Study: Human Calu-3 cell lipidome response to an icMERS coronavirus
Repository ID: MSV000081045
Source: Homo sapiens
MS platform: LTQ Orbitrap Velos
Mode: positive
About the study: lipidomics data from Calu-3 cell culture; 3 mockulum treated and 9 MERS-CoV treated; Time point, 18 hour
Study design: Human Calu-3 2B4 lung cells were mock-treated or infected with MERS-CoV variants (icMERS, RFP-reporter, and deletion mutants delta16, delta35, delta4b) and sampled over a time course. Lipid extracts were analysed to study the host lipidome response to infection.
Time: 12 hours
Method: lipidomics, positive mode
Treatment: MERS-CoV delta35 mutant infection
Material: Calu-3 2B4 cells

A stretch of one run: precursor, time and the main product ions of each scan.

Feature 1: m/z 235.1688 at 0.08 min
223.9167 7
220.1110 8
217.8670 14
217.1272 89
207.1194 6
204.0220 10
193.8978 8
193.0459 35
191.1201 11
179.9880 35
179.1288 100
171.0674 12
164.9795 8
160.9803 12
159.0031 16
146.9992 17
138.9171 12
122.9526 6
119.1224 8
111.1292 12
106.0585 7
96.9065 9
95.9059 7
50.9581 7

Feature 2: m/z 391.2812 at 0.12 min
332.1553 4
328.8824 6
306.9071 4
284.9555 4
279.0883 84
269.0143 5
260.9704 29
223.7995 4
166.8275 19
148.9434 100
112.9583 36
108.8880 4
71.0735 13

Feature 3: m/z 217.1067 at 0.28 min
200.0702 13
199.0474 100
189.1290 11
176.9549 6
173.0389 85
158.0339 10
157.1479 15
155.9511 16
154.9947 52
136.9293 5
133.1348 9
129.8527 7
128.9293 8
118.9330 4
114.9168 4
110.9751 16
82.9899 4
78.9146 3

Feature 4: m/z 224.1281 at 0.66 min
208.1211 100
206.1202 92
196.8813 12
184.1177 18
180.9439 15
180.1244 46
179.1831 11
166.1861 13
165.0032 73
141.9900 31
141.0178 15
126.0352 24
124.1598 20
99.1185 39

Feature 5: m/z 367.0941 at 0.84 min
350.1506 9
349.2647 46
342.0444 6
340.3082 41
335.1233 9
331.1241 19
325.3684 5
324.7442 10
322.9198 15
309.0795 100
308.3556 16
307.1605 19
300.1400 8
293.1888 12
289.2292 9
282.8796 5
282.0237 5
267.0809 7
265.2131 7
247.1479 10
238.2762 5
237.0873 6
193.9322 4
191.1518 5
189.1448 5
179.1691 10
128.8696 6
123.0385 8

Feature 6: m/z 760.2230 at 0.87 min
743.2792 33
741.2288 7
734.6312 10
716.6627 28
697.8048 12
688.9348 17
675.1924 15
643.2951 7
640.5278 11
606.6441 10
575.7147 42
505.1672 100
504.1848 75
503.5181 14
502.7666 20
431.1016 26
430.4263 9
429.2478 35
417.2499 13
416.2585 9
415.0786 25
355.1071 17
341.0928 62
339.2523 12
299.2443 23
283.0002 56
282.2327 27
280.9633 90

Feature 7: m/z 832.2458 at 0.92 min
815.4310 8
814.8235 20
801.1837 18
796.6904 4
779.8020 10
769.8809 10
749.8676 8
745.6734 4
742.2444 9
734.3305 10
577.1928 18
575.2153 3
503.2208 20
489.1281 7
429.2249 23
355.1636 100
341.1570 5
281.1201 12
267.0509 12
225.0882 3

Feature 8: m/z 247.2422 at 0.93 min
230.1492 12
219.1772 23
211.2147 12
206.0242 20
203.9480 22
203.0723 21
201.1605 8
191.9167 12
191.1549 17
189.1236 11
186.8767 17
185.1331 12
177.0847 6
164.8797 38
163.9530 24
163.0656 45
154.1206 16
151.0209 10
149.1580 46
135.1169 58
134.0387 10
124.0984 100
121.1053 39
114.1098 13
95.1300 22
69.0191 5

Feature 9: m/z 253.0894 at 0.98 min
235.1030 100
223.1478 3
221.2298 4
218.1499 4
217.2061 22
210.1116 4
197.1430 6
195.1345 10
193.0965 6
177.0738 13
167.1385 4
165.1495 4
157.1488 4
153.0939 6
137.1219 4
128.9297 3
121.1497 4
111.0838 4

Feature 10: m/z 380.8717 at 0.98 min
363.3382 100
362.7371 67
351.1429 18
345.3264 11
344.3412 22
339.2850 7
337.0776 25
335.3491 17
325.3885 33
323.3849 19
321.0620 58
307.9878 18
307.3391 10
296.2724 25
283.3195 33
253.1397 19
251.1413 10
249.2608 8
241.1206 14
239.2146 66
193.0992 17
179.0865 17
151.0723 9
128.9886 48
100.0264 15

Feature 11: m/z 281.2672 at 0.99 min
265.2206 100
264.2082 12
263.1016 6
247.1790 53
198.1811 4
163.0944 4
135.0131 4
127.9935 4
122.9325 3
114.0628 4
97.0624 3

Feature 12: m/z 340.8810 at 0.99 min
323.9718 15
322.9988 100
305.1784 7
299.0322 4
296.7915 7
280.9056 6
225.0498 8
209.0231 6
200.8779 8
196.0345 8
164.9603 4
122.9414 7
97.0106 10

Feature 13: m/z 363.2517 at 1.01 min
360.9393 4
345.8815 14
345.0420 100
343.0055 10
332.1855 12
321.2285 10
318.9510 13
318.0181 5
305.1796 25
304.0135 8
302.9579 11
300.8506 7
300.0683 4
297.9113 3
278.9049 9
265.8250 9
260.1859 4
252.1924 6
247.0617 19
243.1273 8
200.1702 4
193.1319 4
186.8892 6
164.0514 12

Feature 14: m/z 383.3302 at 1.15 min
383.3291 100
366.1877 5
365.1440 26
358.0868 2
355.1070 3
341.2543 3
338.8439 3
326.9024 17
325.1053 3
323.0784 16
320.9754 9
302.9652 3
299.1476 2
296.0416 2
295.3199 3
285.0005 15
283.2388 3
265.3211 3
241.8998 2
240.8525 2
229.2483 3
214.1891 6
175.0790 3
171.1358 2
167.1083 5
163.0424 2
128.9289 3
123.0190 2

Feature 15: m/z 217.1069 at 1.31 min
199.9745 6
199.0688 88
189.1109 4
175.0829 5
173.9821 7
173.0188 100
162.0127 3
161.1279 4
156.9844 11
154.9994 67
111.1387 9
89.0153 6

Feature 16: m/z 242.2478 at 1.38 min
242.2476 100
224.8967 12
201.9886 1
200.8368 1
130.0403 1

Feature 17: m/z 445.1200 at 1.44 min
429.1666 100
428.1435 6
427.0394 15
401.1524 3
384.9948 6
381.3185 4
361.0332 4
344.1102 4
342.9051 3
341.1654 8
325.1834 3
302.0417 5
285.0068 3
273.0296 4
264.8876 4

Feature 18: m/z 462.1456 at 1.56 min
445.2090 100
444.1210 12
428.0125 5
417.0103 6
399.4654 5
381.3103 13
374.9914 4
365.1425 8
362.1411 4
352.2669 4
318.8681 3
303.2312 4
133.1174 4
122.9485 4

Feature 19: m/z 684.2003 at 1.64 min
667.0215 6
665.9738 3
640.9449 5
640.0945 5
624.7546 5
475.0374 6
445.0723 8
429.1815 100
355.1359 22
341.1123 11
295.1122 5
266.9538 9
221.1064 9

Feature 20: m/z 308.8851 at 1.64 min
292.1554 38
291.1321 100
290.2975 36
277.3091 14
273.2336 11
267.0170 12
263.2695 13
251.1548 27
249.1802 36
247.2741 17
219.0089 7
211.1796 7
197.1853 14
181.0844 10
177.1037 12
175.1677 8
169.1218 16
146.0574 27
128.9569 5
126.0544 4
112.9951 4
96.9664 15
80.9601 7

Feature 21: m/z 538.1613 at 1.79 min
529.8115 13
521.1487 100
505.2523 42
504.2240 4
494.0704 9
448.1182 4
440.9663 9
427.0316 4
306.2740 4
283.1278 5
281.0906 6

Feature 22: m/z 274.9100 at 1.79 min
258.0253 40
257.2357 100
247.1771 48
244.1199 38
243.1628 19
233.9757 29
233.0823 31
232.1010 17
230.2165 11
216.2005 17
212.0311 10
201.1230 7
197.1574 24
196.0784 16
190.9355 23
187.0786 40
178.9835 14
163.0824 12
128.9328 11
70.0869 15

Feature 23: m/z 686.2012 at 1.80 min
677.0528 16
669.4896 5
668.8430 17
667.8940 16
663.9975 9
660.3327 4
656.0166 4
653.4235 10
642.1238 10
633.6643 7
628.9997 6
626.0426 5
604.8203 3
602.9619 7
601.2031 8
598.8312 8
588.7822 7
576.9233 5
489.2362 4
431.2132 100
430.2563 38
429.2186 30
427.9224 8
360.1021 10
357.1280 6
356.1198 21
355.3720 14
341.1840 9

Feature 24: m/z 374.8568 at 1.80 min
359.2137 38
357.3031 100
356.2552 6
331.2929 7
330.3511 46
329.2787 50
321.3654 12
317.1800 58
315.0291 18
312.2665 23
304.8835 5
292.1526 22
289.9814 11
285.0007 12
277.1059 9
270.2328 48
263.2124 7
258.8787 23
249.1790 31
248.1721 13
242.9364 8
231.2628 18
207.1828 17
195.1242 14
187.1195 24
169.0815 6
164.9401 7
155.0279 20

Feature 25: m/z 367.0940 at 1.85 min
350.2621 7
349.2168 54
340.1190 25
332.3653 3
326.0424 5
324.9514 8
309.1344 100
308.1050 6
282.8676 4
280.0492 7
279.2467 4
268.9521 4
265.1231 11
255.1659 7
211.2023 5
191.0940 4
180.9581 11
149.1582 6
137.1296 4
123.1315 4
121.0482 5

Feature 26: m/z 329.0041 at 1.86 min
306.0373 4
299.2625 3
293.2757 3
283.2646 11
269.0645 19
267.0610 6
253.0628 100
251.0190 71
245.1412 11
209.1585 5
187.0367 7
183.1337 4
174.9866 8

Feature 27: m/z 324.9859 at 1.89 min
307.9308 35
307.0813 100
289.2752 12
282.9581 18
281.7472 4
280.8894 25
280.1265 15
279.1912 18
278.1137 9
265.8660 18
264.9406 6
264.3189 6
260.2700 13
237.1852 5
229.1066 17
209.2188 7
206.8867 15
195.0749 18
180.9032 10
175.1854 4
167.1474 7
153.1367 14
141.0580 10
128.9685 16
126.9321 9
109.0083 10
97.0836 23

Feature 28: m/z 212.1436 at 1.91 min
195.8988 8
195.1572 100
194.1556 54
184.0241 7
177.1653 26
170.0601 27
166.0878 11
144.0359 13
142.0881 25
130.9806 9
123.9805 14
114.1125 11
112.8648 8

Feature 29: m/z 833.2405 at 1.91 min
824.2140 21
816.3089 15
814.5804 7
807.2089 7
775.4582 27
773.5707 7
770.7444 21
745.6391 36
723.9243 13
718.0584 4
714.6905 10
705.2354 13
665.9041 16
536.3768 10
504.3318 15
430.1810 14
429.2073 9
360.0157 7
356.1293 73
355.0807 100
342.0387 25
295.1312 15
284.9354 5
280.9500 9
270.0110 7
221.0913 6
206.8690 7

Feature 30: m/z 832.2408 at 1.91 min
815.1682 15
813.8827 4
788.8283 8
769.2023 5
759.3514 6
745.5045 49
736.4173 13
733.1265 7
731.5836 3
628.6902 3
577.3613 11
503.1498 6
481.5118 4
429.2215 20
415.0635 5
355.0946 100
341.0302 5
324.9215 6
299.1236 6
281.0363 37
268.8489 4
266.8860 9
265.0238 3
225.0314 7
221.0876 17

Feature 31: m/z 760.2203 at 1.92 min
752.0113 8
742.7505 38
730.0581 16
715.9788 14
709.8030 19
701.1384 9
676.9863 16
655.0480 7
606.7877 14
575.5317 10
521.2953 16
506.5505 18
505.2276 100
504.2864 14
503.1488 62
502.3740 9
485.4579 10
431.2481 13
429.2889 25
361.1062 16
355.1346 12
343.0476 23
301.0947 32
300.0051 9
298.9847 12
281.9998 28
281.1562 93
222.1610 10

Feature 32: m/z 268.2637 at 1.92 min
251.2859 100
250.2382 20
240.3047 6
233.2937 56
228.0238 8
227.0859 8
212.2444 11
208.0772 6
198.1405 12
197.0849 5
149.0736 5
142.1433 7
137.1010 6
135.0473 6
111.1213 7

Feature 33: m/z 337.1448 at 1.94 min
321.0108 18
319.3022 100
292.8683 9
279.2683 17
274.7853 6
272.0711 15
262.1866 8
251.9955 9
245.2681 6
237.2658 11
223.1406 12
197.1159 7
175.1518 7
124.0493 5
123.0588 3
109.0800 8

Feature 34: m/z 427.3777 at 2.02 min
409.1083 17
401.0400 4
383.1805 5
367.2039 7
345.0637 3
328.8852 32
315.2779 65
296.9074 8
287.2750 31
269.1903 100
203.1858 6
185.0645 37
129.0040 19
111.0043 8

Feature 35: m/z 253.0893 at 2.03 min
235.9505 9
235.1224 100
211.0365 6
209.8520 7
208.1716 5
207.2216 10
195.0446 12
192.9908 10
181.9156 4
177.2078 6
174.9836 3
169.0043 5
163.1183 7
155.2046 3
139.1561 8
128.9740 9
125.1160 5
99.0533 6
93.0260 4

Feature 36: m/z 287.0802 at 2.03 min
269.2208 100
260.9462 15
259.1509 23
255.2043 13
246.2276 4
245.0976 27
242.8402 14
241.2155 16
236.2419 16
229.9602 7
225.1089 34
218.2329 5
211.1077 9
204.9778 24
200.1525 4
197.1020 20
195.1035 5
193.2332 8
186.9548 39
177.0704 56
147.1677 25
143.1211 12
138.9828 15
137.0426 14
128.8735 39
126.0186 13
99.0386 6

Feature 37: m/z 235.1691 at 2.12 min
218.2390 16
207.0583 32
193.1245 38
191.0465 5
189.1704 15
179.1148 100
176.1201 5
165.1241 5
163.1190 4
153.0943 5
151.0998 5
147.0221 10
138.9554 6
128.8649 25
121.0906 10
84.9547 8

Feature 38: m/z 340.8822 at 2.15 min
339.2191 5
327.0129 6
324.3227 19
323.1734 100
314.0265 15
309.1873 7
305.3793 21
285.2035 17
281.1716 12
269.0235 17
267.2848 8
264.8441 9
263.0147 19
242.9846 7
209.1992 14
171.2207 13
153.0847 7
149.0035 3

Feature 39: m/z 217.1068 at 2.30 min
200.0639 8
199.0885 100
175.2267 4
172.9743 66
158.0178 3
157.2039 13
156.1539 20
154.9916 74
147.1671 6
129.0086 7
110.9979 14
101.0962 3

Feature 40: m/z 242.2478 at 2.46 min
225.2159 100
216.8359 5
207.2500 20
206.2509 25
199.1888 8
198.0219 28
185.1047 18
178.1231 6
170.2018 7
169.1133 10
158.0200 12
155.1551 12
136.0822 12
109.1472 4
95.1118 17
74.0411 10

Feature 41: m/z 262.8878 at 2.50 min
262.8873 31
245.2256 4
164.9203 100
142.9384 33

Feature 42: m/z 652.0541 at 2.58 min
642.0168 4
635.8076 8
634.9338 5
633.9193 3
606.9152 4
554.1782 5
523.5242 4
522.9136 5
512.9386 7
475.9406 4
463.4272 5
449.0838 100
441.4702 4
369.1877 14
328.1614 7

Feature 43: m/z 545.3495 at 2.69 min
539.3948 17
536.8683 100
534.6677 16
528.0741 40
527.3041 99
525.1850 11
522.4976 12
518.2606 11
511.3997 8
510.5151 11
509.8827 13
503.3528 8
489.0937 10
487.5398 9
482.4715 18
469.3874 8
424.4248 10
411.1673 29
407.4626 9
386.8551 8
373.3805 14
372.2037 13
371.1704 10
364.3317 10
313.1376 8
310.2716 8
225.1019 11
193.1836 11

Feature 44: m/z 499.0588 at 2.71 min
490.7662 73
488.0408 48
482.5364 100
481.3211 89
480.4481 51
467.4960 14
456.9271 33
455.3036 14
454.3821 20
452.4047 19
443.1994 13
441.4226 16
437.2662 24
436.4644 33
435.4894 12
401.1653 18
399.3151 13
390.0874 20
379.1554 15
358.9404 13
345.1420 19
340.2712 10
333.6732 13
330.2359 11
326.8969 17
309.0763 11
296.2981 16
224.9268 13

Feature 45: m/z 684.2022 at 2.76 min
676.0008 5
668.1875 7
667.3367 18
666.5766 28
665.6686 4
661.1168 10
660.2522 5
658.0890 5
648.4937 5
640.4073 7
639.4858 27
625.3728 5
621.2389 10
608.4934 5
603.3643 8
601.5004 4
590.6899 12
583.5135 4
579.5264 4
569.6082 9
537.4312 4
445.2419 4
429.1606 100
415.0314 4
355.1406 14
341.1382 18
221.0796 4
195.0564 5

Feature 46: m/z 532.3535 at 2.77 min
532.3549 5
487.2964 33
431.2337 87
375.1715 100
319.1089 4

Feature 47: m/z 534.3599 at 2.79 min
534.3589 8
489.3033 45
488.2997 8
433.2399 100
432.2366 47
431.2368 3
377.1777 83
376.1750 73
375.1717 14

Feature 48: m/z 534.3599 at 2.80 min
489.3009 100
488.3659 39
487.4747 5
433.2481 15
432.2452 11

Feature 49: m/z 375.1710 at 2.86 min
375.1716 56
319.1087 100
263.0463 46

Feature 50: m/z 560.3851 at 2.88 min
552.0537 29
551.2010 12
549.0724 4
548.1252 4
544.7333 8
543.3695 42
542.4125 47
529.2919 4
525.2796 16
515.3677 100
514.4402 10
500.3446 5
497.3584 83
487.2940 33
483.3007 6
479.3508 15
472.4769 5
461.4401 4
455.3324 6
451.2655 4
431.2543 5
430.3251 9
406.0120 4
395.2616 4
379.2950 6
363.3920 4
343.2770 8
177.0964 6

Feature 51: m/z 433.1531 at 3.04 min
416.2995 22
415.2888 6
378.1246 5
377.1427 100
376.1355 15
335.2166 5
320.9959 20
279.0968 21
244.9345 9
223.0673 6
215.1090 5
